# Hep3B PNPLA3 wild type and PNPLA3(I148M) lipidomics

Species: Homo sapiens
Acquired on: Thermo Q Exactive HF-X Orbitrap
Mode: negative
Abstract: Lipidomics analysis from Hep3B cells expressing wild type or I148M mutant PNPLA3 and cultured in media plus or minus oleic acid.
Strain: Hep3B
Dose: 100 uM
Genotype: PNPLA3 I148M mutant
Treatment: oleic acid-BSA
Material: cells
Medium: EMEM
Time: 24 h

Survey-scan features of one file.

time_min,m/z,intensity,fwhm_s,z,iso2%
16.04,742.574,3.5e4,17,-,-
16.06,961.618,6.0e4,19,-,-
16.06,1237.814,3.6e4,5,-,-
16.07,786.602,8.3e4,7,1,-
16.07,1036.626,4.3e4,21,-,-
16.07,835.670,3.7e4,17,-,-
16.07,212.999,3.5e4,14,-,-
16.09,1277.845,4.4e4,7,1,-
16.09,889.664,4.3e4,22,-,-
16.09,530.310,3.9e4,35,-,-
16.10,685.506,6.8e4,39,-,-
16.10,654.580,3.7e4,8,-,-
16.10,760.513,3.5e4,41,-,-
16.12,695.595,1.7e5,6,1,-
16.12,632.599,1.3e5,6,1,-
16.12,1004.725,9.3e4,7,1,-
16.12,912.670,6.8e4,30,-,-
16.12,314.112,5.7e4,34,-,-
16.12,218.877,5.5e4,33,-,-
16.12,1519.843,5.3e4,5,1,-
16.12,1055.732,4.4e4,10,-,-
16.12,1373.843,4.1e4,6,1,-
16.12,810.528,3.9e4,33,1,-
16.13,834.622,2.5e5,20,1,-
16.13,668.576,2.5e5,6,1,34
16.13,1337.866,1.1e5,9,1,32
16.13,792.582,1.0e5,6,1,-
16.13,936.672,9.1e4,20,-,-
16.13,773.644,5.9e4,8,-,-
16.13,713.537,4.9e4,30,-,-
16.13,896.666,3.8e4,18,-,-
16.13,753.575,3.5e4,31,-,-
16.15,776.602,3.1e5,6,1,-
16.15,708.615,2.1e5,6,1,-
16.15,662.609,8.0e4,6,1,-
16.15,958.575,4.5e4,6,-,-
16.15,1150.786,3.9e4,6,1,-
16.16,657.474,8.7e4,31,-,-
16.16,214.398,6.6e4,14,-,-
16.16,808.668,4.0e4,4,-,-
16.18,890.588,1.8e5,7,1,-
16.18,922.660,1.3e5,6,1,29
16.18,895.663,7.2e4,22,-,-
16.18,1264.774,6.5e4,5,1,-
16.18,937.675,4.7e4,22,-,-
16.18,326.188,3.6e4,44,-,-
16.19,660.594,5.6e4,7,1,-
16.19,728.580,3.9e4,4,-,-
16.19,743.543,3.9e4,17,-,-
16.21,1274.795,8.6e4,6,1,35
16.21,1510.934,6.6e4,6,1,43
16.21,836.629,4.1e4,21,-,-
16.21,684.616,4.0e4,5,-,-
16.22,752.603,5.3e4,8,-,-
16.22,685.619,4.4e4,4,-,-
16.22,694.596,3.8e4,11,-,-
16.23,760.609,3.4e5,5,1,-
16.23,692.620,2.6e5,5,1,10
16.23,764.603,1.7e5,7,1,-
16.23,774.593,1.4e5,7,-,-
16.23,696.615,8.4e4,6,1,-
16.23,860.592,8.0e4,22,-,-
16.23,841.577,4.2e4,7,-,-
16.23,792.613,3.6e4,17,-,-
16.25,778.639,6.9e4,20,-,-
16.26,1307.856,8.4e4,6,1,-
16.28,995.662,6.4e4,15,1,-
16.28,297.059,4.5e4,22,-,-
16.29,868.689,9.6e4,6,1,-
16.29,928.680,7.9e4,15,-,-
16.31,704.620,2.0e5,6,1,12
16.32,747.617,1.5e5,18,1,-
16.32,642.560,4.4e4,10,1,39
16.32,682.596,3.5e4,10,-,-
16.34,927.675,1.8e5,17,-,-
16.34,798.658,9.3e4,15,1,-
16.34,750.587,3.8e4,7,-,-
16.39,1034.736,2.1e5,6,1,23
16.40,1051.828,9.7e4,7,1,23
16.40,666.604,6.4e4,7,1,-
16.40,734.592,5.9e4,7,-,-
16.40,654.596,4.3e4,11,-,-
16.40,1175.815,3.9e4,8,1,-
16.42,850.633,3.2e5,7,1,17
16.42,983.840,1.4e5,7,1,27
16.43,812.619,2.2e5,8,-,-
16.43,1221.820,7.9e4,11,1,44
16.43,710.650,5.7e4,25,-,-
16.43,711.560,4.7e4,13,-,-
16.45,1134.787,2.1e5,5,1,23
16.45,1316.767,1.6e5,5,1,42
16.45,1170.764,1.1e5,6,1,53
16.45,496.482,8.5e4,114,-,-
16.45,1264.752,6.7e4,5,1,-
16.45,294.179,6.0e4,9,-,-
16.45,1384.755,5.6e4,5,1,-
16.45,1197.783,5.0e4,5,1,-
16.45,939.679,4.7e4,16,-,-
16.45,1310.749,4.5e4,6,-,-
16.45,541.483,4.2e4,6,-,-
16.46,481.332,1.3e5,8,-,-
16.46,693.569,9.1e4,5,-,-
16.46,1494.942,6.7e4,6,1,-
16.46,1044.757,5.8e4,6,1,-
16.46,248.945,5.6e4,20,-,-
16.46,249.031,4.7e4,14,-,-
16.46,248.885,4.6e4,11,-,-
16.46,500.438,4.4e4,16,-,-
16.46,248.948,4.2e4,11,-,-
16.48,737.577,1.2e5,9,1,-
16.48,236.105,6.4e4,9,-,-
16.48,556.501,5.4e4,10,-,-
16.48,229.144,4.0e4,46,-,-
16.48,683.540,3.6e4,6,-,-
16.49,760.608,2.2e5,5,1,-
16.49,362.941,4.0e4,47,-,-
16.49,682.594,3.6e4,5,1,-
16.51,910.659,1.2e5,7,1,-
16.51,796.667,4.2e4,4,-,-
16.51,1385.885,3.7e4,5,1,-
16.52,874.700,1.3e5,5,1,-
16.52,632.599,9.1e4,5,1,-
16.52,695.595,8.1e4,5,1,-
16.54,668.576,1.0e5,5,1,42
16.54,898.699,7.1e4,5,1,-
16.54,348.954,4.3e4,30,-,-
16.54,886.709,3.8e4,16,-,-
16.55,1291.862,1.0e5,6,1,40
16.58,834.678,1.4e5,19,-,-
16.58,715.613,5.9e4,8,-,-
16.58,708.615,5.2e4,6,-,-
16.58,1208.821,5.2e4,6,1,-
16.58,662.610,3.8e4,5,-,-
16.60,730.576,2.4e5,7,1,11
16.60,786.602,1.6e5,11,1,-
16.60,719.586,8.9e4,17,1,-
16.60,776.602,6.2e4,6,-,-
16.60,1206.810,4.1e4,6,1,-
16.62,824.618,2.9e5,8,1,15
16.62,736.585,9.6e4,50,-,-
16.62,1191.781,5.3e4,11,1,-
16.65,1398.889,5.4e4,6,-,-
16.66,241.996,1.1e5,47,-,-
16.66,214.399,1.0e5,8,-,-
16.66,796.629,7.6e4,4,-,-
16.66,244.900,6.6e4,29,-,-
16.66,682.626,5.5e4,8,-,-
16.68,214.394,1.1e5,7,-,-
16.68,510.497,1.1e5,24,-,-
16.68,859.630,7.2e4,10,-,-
16.68,1080.725,6.7e4,4,-,-
16.68,728.540,6.4e4,7,-,-
16.68,835.682,4.5e4,16,-,-
16.68,269.212,4.2e4,29,-,-
16.69,1340.239,2.0e5,5,1,-
16.69,778.659,2.0e5,5,1,-
16.69,1330.211,1.6e5,5,1,71
16.69,692.952,1.4e5,6,-,-
16.69,687.338,9.4e4,5,-,-
16.69,697.962,9.2e4,5,-,-
16.69,728.642,8.3e4,6,-,-
16.69,654.605,7.4e4,5,-,-
16.69,486.997,6.6e4,21,-,-
16.69,718.616,6.6e4,4,-,-
16.69,302.831,6.2e4,7,-,-
16.69,206.942,6.0e4,40,-,-
16.69,215.128,5.1e4,14,-,-
16.69,754.532,4.9e4,5,-,-
16.69,312.172,4.7e4,145,-,-
16.69,271.228,4.4e4,12,-,-
16.69,239.128,4.2e4,8,-,-
16.69,362.875,3.9e4,10,-,-
16.69,294.982,3.7e4,10,-,-
16.69,470.972,3.5e4,18,-,-
16.71,202.939,1.2e5,6,-,-
16.71,1086.729,9.1e4,7,-,-
16.71,203.940,6.0e4,11,-,-
16.71,624.869,5.0e4,8,-,-
16.72,233.930,1.4e5,216,-,-
16.72,372.902,7.0e4,9,-,-
16.72,972.737,5.4e4,6,-,-
16.72,498.153,5.1e4,18,-,-
16.74,802.561,4.8e4,44,-,-
16.75,836.617,2.0e5,6,1,-
16.75,785.653,8.0e4,21,-,-
16.75,1001.842,7.6e4,4,1,-
16.75,782.611,6.4e4,46,-,-
16.75,850.633,4.7e4,6,-,-
16.75,732.591,4.6e4,10,-,-
16.77,914.666,1.3e5,20,-,-
16.77,991.902,1.1e5,5,1,-
16.77,1059.890,9.9e4,6,1,-
16.77,940.671,8.2e4,5,1,-
16.77,826.677,8.1e4,5,1,-
16.77,1125.848,6.4e4,5,1,-
16.77,705.576,6.1e4,22,-,-
16.78,758.607,1.0e5,8,1,-
16.78,981.650,8.4e4,16,1,-
16.78,723.594,3.6e4,6,1,-
16.80,1141.843,4.1e4,18,-,-
16.81,300.096,1.3e5,117,-,-
16.81,1182.809,1.0e5,6,1,31
16.81,900.649,5.7e4,7,1,-
16.81,915.670,4.6e4,16,-,-
16.81,836.698,3.8e4,5,-,-
16.83,950.692,1.5e5,6,1,16
16.83,789.548,4.1e4,26,-,-
16.83,899.694,4.0e4,5,-,-
16.85,913.663,2.2e5,20,-,-
16.85,708.608,7.3e4,8,-,-
16.85,640.580,6.7e4,4,-,-
16.86,620.598,3.2e5,6,1,-
16.86,780.582,2.3e5,6,1,-
16.88,809.639,1.1e5,7,-,-
16.89,741.652,8.3e4,8,-,-
16.89,210.969,3.7e4,12,-,-
16.89,732.625,3.5e4,14,-,-
16.91,868.605,4.2e4,7,1,-
16.91,248.890,3.6e4,37,-,-
16.92,762.600,2.1e5,15,-,-
16.92,795.635,5.2e4,28,-,-
16.92,853.653,4.7e4,5,-,-
16.92,1017.837,4.4e4,13,-,-
16.92,696.613,3.9e4,7,-,-
16.92,728.642,3.7e4,8,-,-
16.94,962.608,1.7e5,6,1,19
16.94,843.593,1.2e5,36,-,-
16.94,764.607,5.6e4,9,-,-
16.94,844.645,4.8e4,19,-,-
16.94,1024.579,4.8e4,6,-,-
16.94,957.596,3.6e4,5,-,-
16.95,1030.595,8.0e4,7,1,-
16.95,940.619,4.3e4,5,-,-
16.97,748.607,2.3e5,6,1,-
16.97,680.620,2.3e5,5,1,14
16.97,1194.809,1.8e5,8,1,26
16.97,1083.763,1.6e5,10,1,28
16.97,774.624,9.5e4,6,1,-
16.97,796.630,6.2e4,7,-,-
16.97,778.638,5.0e4,17,-,-
16.97,1098.583,3.8e4,7,-,-
16.98,706.636,1.1e5,6,1,-
16.98,763.603,9.9e4,16,-,-
16.98,873.703,4.3e4,5,-,-
16.98,743.633,3.9e4,38,-,-
16.98,1057.748,3.9e4,12,-,-
16.98,326.187,3.8e4,82,-,-
17.03,942.620,5.0e4,6,1,-
17.03,248.886,3.7e4,14,-,-
17.06,810.682,1.9e5,6,1,-
17.06,873.677,1.2e5,6,1,27
17.06,848.656,1.0e5,6,-,-
17.06,992.663,8.4e4,5,1,-
17.06,678.548,6.6e4,54,-,-
17.06,888.716,5.4e4,16,-,-
17.06,727.600,3.8e4,69,-,-
17.06,686.509,3.6e4,55,-,-
17.08,774.601,1.7e5,7,1,-
17.08,698.631,9.4e4,6,-,-
17.08,872.694,8.4e4,19,-,-
17.08,771.640,5.9e4,6,1,63
17.08,275.076,5.6e4,16,-,-
17.08,650.517,4.6e4,10,-,-
17.08,842.591,3.5e4,11,-,-
17.09,1411.903,1.6e5,6,1,61
17.09,766.617,1.3e5,6,1,-
17.09,339.200,1.1e5,342,-,-
17.09,778.610,7.1e4,8,1,-
17.09,1479.889,5.5e4,6,1,-
17.09,1021.682,4.9e4,14,-,-
17.09,825.687,4.3e4,6,-,-
17.09,1097.859,4.1e4,48,-,-
17.11,747.616,1.9e5,58,-,-
17.12,953.694,1.4e5,17,1,-
17.12,983.732,4.0e4,7,-,-
17.12,930.575,3.5e4,4,-,-
17.12,796.591,3.5e4,9,-,-
17.14,868.605,2.4e5,6,1,19
17.14,936.592,1.0e5,6,1,-
17.14,847.690,9.2e4,12,1,-
17.14,744.595,6.3e4,17,-,-
17.14,1004.580,5.2e4,5,-,-
17.14,920.675,5.0e4,24,1,-
17.14,1224.819,3.9e4,5,1,-
17.15,770.608,3.5e4,5,-,-
17.17,763.603,9.0e4,39,-,-
17.17,1044.856,4.0e4,49,-,-
17.18,1009.748,2.2e5,7,1,22
17.18,846.620,3.5e4,8,-,-
17.21,762.599,2.0e5,38,-,-
17.21,696.608,8.2e4,5,1,42
17.21,723.626,5.7e4,6,1,-
17.21,804.633,5.7e4,4,-,-
17.21,720.590,5.4e4,35,-,-
17.21,248.945,4.1e4,13,-,-
17.23,668.621,2.2e5,5,1,-
17.23,736.609,1.9e5,5,1,-
17.23,690.640,4.3e4,4,-,-
17.23,736.647,4.3e4,4,-,-
17.24,872.638,2.3e5,17,1,-
17.24,821.649,6.0e4,16,-,-
17.26,986.608,3.6e4,4,-,-
17.27,918.619,1.2e5,6,1,-
17.27,778.638,6.0e4,14,-,-
17.29,694.633,1.3e5,7,1,-
17.29,1035.763,6.3e4,11,1,-
17.31,876.646,1.9e5,6,1,22
17.31,820.645,1.0e5,22,-,-
17.31,982.673,4.7e4,14,1,-
17.32,1029.867,1.7e5,7,1,-
17.32,1001.842,1.5e5,5,1,52
17.32,1125.849,9.4e4,6,1,-
17.32,989.650,9.1e4,14,1,-
17.32,1261.597,4.0e4,13,-,-
17.33,799.668,3.2e5,16,-,-
17.33,991.902,1.8e5,6,1,-
17.33,1063.654,1.4e5,16,1,27
17.33,685.506,6.8e4,59,-,-
17.33,973.671,5.5e4,13,-,-
17.33,788.618,4.3e4,4,-,-
17.33,1008.898,4.2e4,16,-,-
17.33,891.671,4.0e4,17,-,-
17.35,1059.890,1.6e5,6,1,26
17.35,1057.637,7.1e4,13,1,-
17.35,869.608,5.4e4,10,-,-
17.36,712.646,1.2e5,5,1,-
17.36,780.635,1.2e5,5,1,-
17.36,1131.641,9.3e4,15,1,-
17.36,657.475,7.3e4,56,-,-
17.36,1125.623,5.6e4,13,1,-
17.38,509.494,2.6e5,150,-,-
17.38,849.662,7.3e4,14,-,-
17.38,943.653,4.9e4,12,1,-
17.38,741.569,4.0e4,38,-,-
17.38,581.138,3.6e4,30,-,-
17.39,995.666,2.8e5,18,1,-
17.39,664.625,2.5e5,6,1,-
17.39,732.613,1.1e5,5,1,-
17.39,214.396,6.6e4,18,-,-
17.39,1267.615,5.3e4,12,-,-
17.39,917.650,4.7e4,11,-,-
17.39,1276.811,4.7e4,9,1,-
17.39,876.684,4.1e4,10,-,-
17.41,670.591,3.2e5,6,1,34
17.41,697.610,2.0e5,6,1,24
17.41,634.615,1.3e5,7,1,-
17.41,863.704,5.9e4,16,-,-
17.41,713.538,4.9e4,105,1,-
17.41,1193.609,3.9e4,11,-,-
17.42,826.633,2.1e5,6,1,16
17.42,800.674,1.4e5,14,1,-
17.42,896.676,1.3e5,21,1,-
17.42,794.597,8.0e4,6,1,-
17.42,1199.628,5.5e4,14,-,-
17.42,1674.378,3.5e4,10,1,-
17.44,710.628,1.7e5,5,1,-
17.44,778.615,1.6e5,5,1,-
17.44,922.689,4.7e4,32,-,-
17.44,847.663,4.6e4,19,-,-
17.44,242.994,4.2e4,32,-,-
17.44,757.647,3.9e4,21,-,-
17.45,840.651,7.8e4,7,1,-
17.48,1378.107,1.6e5,6,1,41
17.48,1300.091,5.1e4,9,1,-
17.50,1290.155,5.7e4,5,1,-
17.50,1358.139,3.7e4,5,1,-
17.51,662.610,5.7e4,4,1,-
17.53,870.704,1.2e5,7,-,-
17.53,694.635,9.9e4,5,1,-
17.53,764.606,4.4e4,19,-,-
17.56,862.654,4.7e4,21,1,-
17.56,248.948,3.5e4,12,-,-
17.57,249.032,4.4e4,83,-,-
17.60,1046.773,5.8e4,4,-,-
17.60,248.886,3.6e4,35,-,-
17.62,706.636,2.7e5,5,1,14
17.62,774.622,2.3e5,5,1,14
17.62,882.622,4.5e4,7,-,-
17.63,814.635,3.4e5,7,1,23
17.63,852.649,2.5e5,6,1,26
17.65,758.608,1.3e5,6,1,-
17.66,737.642,2.4e5,5,1,16
17.66,784.623,1.7e5,7,1,-
17.66,747.615,1.6e5,15,-,-
17.66,674.645,1.3e5,5,1,-
17.66,866.664,1.2e5,30,1,-
17.68,834.629,1.4e5,6,1,-
17.69,704.657,6.4e4,5,-,-
17.69,1006.785,4.1e4,8,1,-
17.71,652.625,1.9e5,6,1,-
17.71,720.615,1.3e5,5,1,-
17.72,1085.779,4.9e4,7,1,-
17.72,748.616,3.9e4,14,-,-
17.75,682.637,1.2e5,6,1,-
17.75,750.624,1.1e5,7,1,-
17.75,864.650,4.7e4,6,1,-
17.77,230.931,7.6e4,160,-,-
17.77,742.632,5.7e4,98,-,-
17.80,1011.764,2.1e5,7,1,24
17.80,786.638,5.7e4,7,1,-
